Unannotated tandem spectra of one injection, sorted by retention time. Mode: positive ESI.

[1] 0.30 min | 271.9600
62.982 (6)
70.066 (3)
80.948 (64)
82.945 (15)
85.029 (1)
87.977 (1)
96.922 (8)
98.919 (3)
135.003 (3)
140.068 (9)
142.048 (1)
153.991 (1)
175.119 (3)
210.989 (1)
212.975 (9)
213.000 (9)
214.006 (100)
214.990 (1)
215.010 (1)
234.981 (12)

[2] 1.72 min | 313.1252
57.070 (6)
84.960 (8)
91.020 (6)
174.899 (7)
178.903 (6)
192.911 (13)
221.230 (6)
236.124 (6)
248.901 (12)
272.867 (9)
313.125 (100)

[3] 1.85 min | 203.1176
62.060 (26)
70.890 (4)
84.897 (4)
84.960 (18)
90.104 (6)
138.984 (5)
139.982 (44)
161.041 (5)
177.872 (5)
179.956 (5)
203.118 (100)

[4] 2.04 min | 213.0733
53.039 (3)
84.960 (18)
88.076 (10)
88.952 (3)
90.903 (17)
99.044 (2)
125.986 (3)
131.930 (83)
136.921 (3)
141.001 (16)
143.998 (2)
149.940 (100)
154.931 (8)
154.942 (8)
158.027 (3)
163.955 (3)
167.950 (4)
172.942 (15)
172.956 (35)
190.953 (7)
195.959 (9)
213.073 (11)

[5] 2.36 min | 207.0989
58.066 (2)
84.960 (100)
102.970 (11)
120.981 (2)
125.986 (26)
143.997 (27)
158.012 (1)
162.007 (2)
167.013 (8)
184.969 (4)
207.099 (11)

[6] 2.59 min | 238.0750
56.965 (4)
59.050 (23)
84.960 (5)
90.126 (3)
97.976 (3)
134.903 (6)
136.931 (4)
145.023 (3)
146.973 (3)
155.975 (4)
172.954 (4)
173.011 (4)
178.123 (3)
197.048 (15)
206.117 (29)
214.915 (4)
215.010 (4)
215.059 (100)
216.063 (5)
229.074 (4)
233.070 (31)
238.074 (18)

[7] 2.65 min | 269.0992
57.071 (3)
84.960 (7)
84.965 (3)
188.173 (4)
201.772 (3)
250.143 (6)
269.100 (100)

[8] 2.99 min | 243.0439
56.965 (4)
72.937 (4)
79.101 (2)
105.033 (13)
116.963 (17)
134.974 (8)
142.982 (4)
149.048 (2)
160.990 (14)
176.984 (3)
179.000 (85)
184.133 (4)
187.008 (10)
197.012 (100)
202.017 (17)
211.029 (3)
215.023 (32)
220.028 (18)
220.993 (13)
226.145 (3)
238.039 (3)
243.046 (4)

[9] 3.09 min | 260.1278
56.965 (5)
60.989 (4)
97.065 (4)
136.921 (27)
136.931 (28)
154.930 (33)
154.943 (43)
172.942 (75)
172.953 (48)
190.951 (32)
195.958 (53)
195.971 (24)
213.043 (9)
213.968 (42)
218.975 (15)
237.006 (7)
237.907 (7)
245.104 (7)
260.128 (100)

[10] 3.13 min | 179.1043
56.965 (100)
70.981 (2)
72.937 (1)
84.938 (1)
96.938 (1)
97.991 (56)
102.948 (2)
113.964 (2)
116.002 (16)
119.049 (2)
134.012 (1)
139.018 (6)
140.951 (2)
155.975 (4)

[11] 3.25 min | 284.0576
67.055 (1)
69.034 (1)
72.937 (4)
89.060 (3)
90.948 (2)
95.049 (1)
109.101 (1)
111.044 (1)
128.963 (1)
133.086 (1)
187.005 (11)
205.016 (1)
215.096 (1)
225.020 (8)
241.015 (1)
243.031 (14)
243.089 (1)
261.042 (100)
262.044 (6)
275.058 (4)
279.053 (4)
284.058 (22)

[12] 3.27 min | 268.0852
116.147 (6)
153.020 (6)
212.169 (6)
227.059 (67)
245.047 (21)
245.070 (100)
249.196 (7)
263.081 (46)
268.085 (12)

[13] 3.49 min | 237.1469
56.965 (6)
81.070 (8)
84.959 (4)
88.001 (4)
95.086 (4)
109.065 (4)
136.922 (5)
154.931 (8)
154.942 (8)
172.941 (8)
172.954 (11)
173.011 (10)
195.957 (7)
204.139 (8)
219.138 (5)
237.147 (100)

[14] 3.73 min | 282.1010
57.071 (2)
70.958 (5)
72.938 (3)
81.070 (4)
83.049 (3)
84.960 (4)
88.968 (3)
89.060 (3)
90.948 (2)
95.086 (3)
109.102 (2)
168.137 (2)
197.063 (3)
205.991 (2)
241.052 (19)
241.075 (14)
259.063 (100)
259.086 (21)
260.064 (4)
263.163 (3)
273.078 (5)
277.096 (15)

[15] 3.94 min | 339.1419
59.936 (3)
261.073 (5)
320.223 (24)
321.172 (4)
321.224 (9)
339.142 (100)

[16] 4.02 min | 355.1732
50.031 (4)
143.002 (7)
218.868 (31)
258.864 (13)
276.874 (8)
308.900 (36)
331.916 (8)
348.798 (6)
355.174 (100)

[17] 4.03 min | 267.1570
55.055 (4)
74.007 (4)
81.070 (7)
85.065 (3)
93.070 (4)
95.086 (4)
97.065 (4)
99.044 (4)
107.086 (4)
143.087 (4)
189.127 (4)
220.906 (4)
231.176 (4)
243.092 (4)
248.201 (7)
249.149 (6)
267.157 (100)

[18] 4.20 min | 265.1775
88.030 (1)
92.900 (1)
93.070 (2)
109.065 (1)
143.108 (1)
156.992 (1)
163.111 (1)
204.174 (2)
207.135 (1)
232.167 (2)
247.168 (3)
265.177 (100)

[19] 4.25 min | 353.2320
71.086 (97)
81.070 (28)
91.054 (13)
99.081 (100)
101.060 (53)
102.063 (14)
105.070 (27)
109.065 (12)
119.049 (12)
121.065 (12)
131.086 (25)
135.081 (14)
157.101 (25)
183.117 (31)
185.096 (27)
201.128 (35)
203.107 (30)
219.139 (11)
281.191 (29)
299.200 (27)
317.211 (23)
335.223 (13)

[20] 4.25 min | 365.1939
101.060 (8)
152.056 (11)
176.197 (7)
206.930 (7)
207.099 (8)
231.836 (6)
263.128 (7)
277.140 (12)
347.181 (11)
365.194 (100)

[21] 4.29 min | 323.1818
60.936 (2)
71.927 (2)
74.931 (3)
75.974 (2)
84.960 (4)
99.044 (3)
123.103 (2)
141.946 (2)
210.148 (4)
259.122 (5)
282.137 (37)
283.141 (3)
291.203 (3)
300.148 (100)
304.226 (4)
305.231 (3)
314.164 (4)
318.158 (25)
323.181 (27)

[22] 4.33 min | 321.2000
56.929 (2)
58.065 (2)
129.988 (3)
201.105 (4)
304.226 (4)
321.204 (100)

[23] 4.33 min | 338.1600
84.960 (5)
116.940 (4)
137.058 (5)
232.928 (8)
250.938 (4)
288.196 (6)
297.101 (14)
297.134 (6)
315.113 (6)
315.147 (6)
320.222 (100)
321.226 (8)
338.164 (12)

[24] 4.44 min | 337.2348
91.876 (3)
131.066 (4)
159.882 (4)
166.944 (3)
232.929 (4)
318.209 (4)
318.244 (6)
337.235 (100)

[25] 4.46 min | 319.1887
57.070 (4)
71.086 (5)
232.879 (10)
255.090 (6)
319.188 (100)

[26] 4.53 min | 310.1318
55.055 (4)
56.965 (3)
81.070 (6)
94.961 (3)
96.083 (3)
99.081 (5)
115.046 (3)
138.022 (4)
199.063 (4)
221.115 (7)
225.279 (4)
239.096 (6)
251.095 (14)
269.105 (64)
287.116 (100)
291.194 (4)
292.121 (6)
301.131 (5)
305.126 (78)
310.132 (28)

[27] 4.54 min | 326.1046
59.014 (5)
80.871 (6)
92.994 (7)
111.081 (8)
229.052 (43)
238.821 (8)
267.068 (10)
285.079 (55)
303.089 (100)
310.283 (7)
326.104 (48)

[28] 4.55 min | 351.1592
135.930 (4)
187.013 (4)
244.127 (5)
251.094 (6)
269.105 (33)
287.116 (100)
305.127 (88)
310.131 (20)
328.142 (6)
333.205 (7)

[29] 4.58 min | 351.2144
75.959 (4)
103.053 (4)
118.012 (4)
151.074 (5)
172.072 (5)
252.114 (5)
311.092 (5)
311.152 (10)
351.215 (100)

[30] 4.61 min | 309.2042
56.026 (6)
67.054 (9)
71.049 (8)
79.054 (6)
81.070 (11)
95.085 (8)
121.102 (7)
193.043 (7)
242.142 (8)
291.193 (16)
309.203 (100)

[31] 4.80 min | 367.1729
105.070 (5)
107.976 (5)
135.132 (4)
141.093 (4)
145.051 (5)
190.776 (4)
219.865 (5)
290.870 (5)
325.169 (6)
346.410 (5)
348.876 (5)
367.172 (100)

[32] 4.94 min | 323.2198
74.931 (7)
91.966 (3)
93.071 (4)
103.004 (4)
179.068 (6)
187.147 (4)
235.130 (17)
270.987 (4)
323.220 (100)

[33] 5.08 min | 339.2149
84.960 (19)
90.122 (5)
95.086 (8)
108.137 (5)
114.979 (5)
125.059 (5)
175.808 (5)
256.123 (6)
299.782 (5)
322.914 (6)
339.215 (100)

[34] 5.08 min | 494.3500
79.081 (5)
98.067 (5)
197.906 (6)
296.702 (7)
302.283 (10)
323.915 (6)
330.279 (78)
331.283 (6)
348.292 (7)
494.346 (100)

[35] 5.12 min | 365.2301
81.070 (4)
206.928 (3)
276.084 (4)
281.084 (6)
283.099 (55)
300.130 (4)
301.109 (68)
302.111 (8)
323.154 (5)
324.125 (23)
325.089 (4)
325.129 (4)
342.113 (6)
365.230 (100)

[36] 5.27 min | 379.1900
63.042 (2)
66.091 (1)
71.977 (1)
82.065 (2)
94.120 (2)
241.112 (3)
262.254 (13)
263.256 (3)
267.127 (4)
279.125 (4)
285.132 (2)
297.137 (36)
315.147 (100)
316.152 (2)
320.154 (3)
333.158 (96)
334.162 (3)
338.163 (27)
339.171 (3)
347.176 (3)
356.173 (14)

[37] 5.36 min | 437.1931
50.918 (1)
83.079 (1)
111.044 (1)
123.904 (1)
180.032 (1)
193.122 (1)
202.985 (1)
233.086 (1)
273.182 (1)
368.275 (1)
386.272 (1)
387.275 (1)
418.295 (12)
419.298 (6)
437.193 (100)

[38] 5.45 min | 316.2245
55.055 (5)
56.009 (4)
64.892 (4)
68.063 (4)
69.070 (5)
95.086 (10)
97.101 (6)
105.070 (6)
121.101 (8)
275.161 (12)
316.225 (100)

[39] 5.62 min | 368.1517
97.053 (65)
151.935 (56)
208.889 (59)
266.075 (73)
322.312 (100)

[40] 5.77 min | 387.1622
56.965 (5)
81.069 (4)
136.922 (33)
154.932 (56)
158.040 (3)
172.943 (100)
190.953 (52)
195.959 (16)
213.971 (6)
308.322 (4)
323.119 (52)
341.131 (98)
346.137 (14)
352.346 (4)
359.142 (5)
364.146 (28)

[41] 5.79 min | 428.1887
56.965 (6)
69.034 (3)
95.086 (2)
129.054 (2)
136.921 (22)
154.932 (47)
172.943 (60)
190.953 (25)
195.958 (12)
213.969 (3)
305.108 (5)
323.120 (48)
324.124 (2)
337.136 (2)
341.131 (100)
342.132 (5)
346.137 (15)
347.142 (2)
355.147 (2)
359.139 (9)
364.147 (23)
387.164 (5)

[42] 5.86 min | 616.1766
89.060 (10)
106.121 (5)
230.991 (6)
273.866 (6)
362.025 (6)
376.221 (6)
404.374 (6)
557.166 (57)
616.176 (100)

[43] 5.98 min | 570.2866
60.081 (3)
86.097 (14)
87.100 (3)
88.039 (3)
98.984 (1)
104.107 (2)
106.050 (2)
125.000 (7)
184.073 (100)
185.077 (24)
186.078 (5)

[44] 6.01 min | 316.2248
67.055 (4)
81.070 (3)
83.086 (3)
86.913 (3)
88.076 (5)
95.086 (4)
106.086 (4)
109.102 (3)
121.101 (3)
123.117 (3)
185.212 (3)
187.113 (2)
187.896 (3)
237.973 (3)
251.863 (3)
275.218 (2)
316.225 (100)

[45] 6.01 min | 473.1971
71.958 (2)
89.876 (2)
93.907 (2)
136.931 (12)
154.942 (28)
172.952 (19)
192.958 (3)
195.968 (2)
210.967 (20)
212.774 (2)
228.958 (3)
228.978 (18)
228.999 (2)
239.909 (2)
285.771 (3)
319.194 (26)
337.205 (18)
360.222 (3)
399.159 (4)
455.188 (33)
456.190 (3)
473.197 (100)

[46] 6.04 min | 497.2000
136.931 (12)
154.942 (22)
172.952 (18)
184.074 (29)
190.963 (4)
192.958 (4)
210.968 (24)
228.978 (18)
233.983 (3)
343.194 (66)
344.198 (8)
361.206 (4)
384.221 (3)
423.162 (4)
455.187 (10)
456.188 (3)
473.198 (15)
474.203 (6)
479.187 (100)
479.256 (4)
480.190 (10)
497.199 (26)

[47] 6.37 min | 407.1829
57.070 (1)
89.060 (1)
95.086 (1)
157.812 (1)
306.935 (1)
309.058 (1)
323.130 (4)
325.145 (25)
343.157 (28)
366.174 (12)
384.160 (5)
407.183 (100)

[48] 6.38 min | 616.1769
51.997 (8)
59.049 (19)
89.060 (10)
94.051 (9)
104.107 (20)
247.727 (8)
306.232 (8)
442.905 (9)
498.150 (10)
557.166 (19)
616.179 (100)

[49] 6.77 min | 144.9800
62.930 (21)
81.015 (1)
103.956 (15)
121.966 (100)
122.019 (2)
122.970 (1)
131.962 (2)
135.982 (2)
144.982 (15)

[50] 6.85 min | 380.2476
67.055 (2)
70.066 (5)
71.086 (2)
81.070 (3)
85.101 (3)
129.048 (3)
264.269 (12)
265.271 (3)
282.276 (2)
316.303 (2)
321.210 (48)
322.213 (4)
338.183 (2)
339.184 (6)
339.221 (100)
340.226 (5)
357.232 (63)
358.235 (4)
359.807 (2)
362.237 (12)
375.240 (4)
380.248 (30)

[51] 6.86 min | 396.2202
62.907 (2)
69.070 (2)
89.106 (2)
95.086 (2)
121.101 (2)
135.080 (3)
172.189 (3)
335.166 (38)
337.182 (100)
338.187 (10)
353.177 (4)
355.192 (56)
356.197 (4)
373.201 (2)
376.194 (3)
378.209 (44)

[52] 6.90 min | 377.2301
55.964 (5)
137.058 (13)
204.894 (9)
249.182 (30)
335.167 (37)
337.183 (100)
337.234 (40)
355.194 (18)
377.226 (71)

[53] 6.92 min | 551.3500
59.050 (1)
122.029 (2)
148.914 (2)
184.074 (37)
185.076 (2)
208.907 (2)
551.356 (100)

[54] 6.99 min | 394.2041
66.035 (2)
71.086 (3)
81.070 (4)
89.060 (5)
95.086 (5)
121.881 (3)
123.117 (3)
351.163 (23)
353.177 (88)
353.268 (6)
354.182 (6)
369.171 (3)
371.188 (100)
372.191 (6)
377.304 (5)
385.203 (4)
394.205 (52)

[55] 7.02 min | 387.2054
56.965 (2)
57.070 (3)
112.991 (3)
131.002 (4)
149.012 (4)
267.162 (18)
285.173 (100)
286.176 (9)
299.190 (3)
303.184 (58)
304.187 (4)
307.186 (3)
308.189 (20)
326.200 (11)
335.217 (4)
341.200 (13)
346.141 (7)
347.218 (2)
348.290 (6)
365.229 (6)
382.226 (3)
387.206 (14)

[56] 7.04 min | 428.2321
112.991 (3)
131.001 (4)
149.012 (3)
177.007 (2)
267.162 (15)
285.173 (100)
286.176 (5)
299.189 (3)
303.184 (57)
304.187 (3)
308.189 (19)
309.192 (1)
326.200 (10)
341.200 (22)
342.204 (2)
349.217 (3)
359.211 (3)
382.227 (5)
387.205 (32)
388.208 (3)
405.215 (1)
428.235 (7)

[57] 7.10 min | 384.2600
52.894 (2)
55.055 (2)
57.070 (3)
71.086 (3)
81.070 (3)
83.086 (4)
84.960 (9)
95.086 (7)
115.057 (2)
121.102 (3)
143.031 (3)
251.226 (2)
293.283 (3)
343.220 (33)
344.144 (3)
348.288 (100)
349.238 (3)
349.291 (8)
356.066 (2)
361.230 (12)
367.324 (2)

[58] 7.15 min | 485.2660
59.050 (2)
62.008 (2)
79.966 (2)
145.102 (2)
189.164 (3)
219.834 (2)
265.320 (2)
449.288 (100)
450.292 (11)
453.882 (2)
485.261 (11)

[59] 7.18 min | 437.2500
72.937 (3)
151.021 (3)
165.036 (2)
170.071 (2)
173.011 (4)
189.005 (3)
215.037 (10)
215.058 (9)
271.084 (10)
335.165 (15)
337.182 (100)
338.185 (10)
354.182 (3)
355.193 (59)
356.194 (2)
369.210 (4)
372.192 (4)
373.192 (11)
378.210 (34)
379.215 (3)
395.210 (3)
396.209 (9)

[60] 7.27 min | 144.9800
62.930 (21)
103.956 (17)
121.966 (100)
122.970 (1)
131.962 (2)
135.982 (2)
144.982 (14)

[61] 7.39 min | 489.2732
50.937 (3)
112.991 (32)
131.002 (44)
149.012 (42)
166.212 (3)
167.023 (4)
172.029 (6)
187.028 (49)
205.038 (100)
219.745 (3)
223.050 (42)
228.055 (14)
246.066 (15)
253.093 (3)
295.194 (3)
313.204 (33)
331.216 (6)
387.242 (51)
428.269 (4)
443.267 (36)
473.030 (3)
489.271 (5)

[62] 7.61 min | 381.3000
67.055 (10)
75.897 (8)
84.960 (49)
87.972 (9)
91.057 (8)
123.116 (9)
129.047 (75)
131.026 (9)
135.839 (10)
145.043 (83)
146.044 (11)
159.057 (10)
191.164 (10)
269.284 (9)
312.220 (71)
340.216 (100)
359.029 (11)
363.321 (40)
365.300 (14)

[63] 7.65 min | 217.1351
70.968 (2)
84.927 (3)
94.901 (2)
116.972 (3)
125.954 (17)
133.929 (9)
134.954 (50)
135.926 (73)
149.013 (2)
151.939 (12)
152.938 (12)
152.965 (69)
153.937 (100)
166.980 (3)
167.953 (3)
170.975 (3)
171.948 (7)
174.955 (6)
175.956 (3)
175.980 (26)
176.953 (46)

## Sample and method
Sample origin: Mus musculus
MS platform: Q Exactive
Material: serum
Health: healthy
Strain: C57BL/6N
Extract: methanol-water (4:1)
Method: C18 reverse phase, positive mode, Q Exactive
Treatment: control (no sleep deprivation)
Title: ONR Primary - plasma
Keywords: sleep, GNPS, plasma, metabolomics
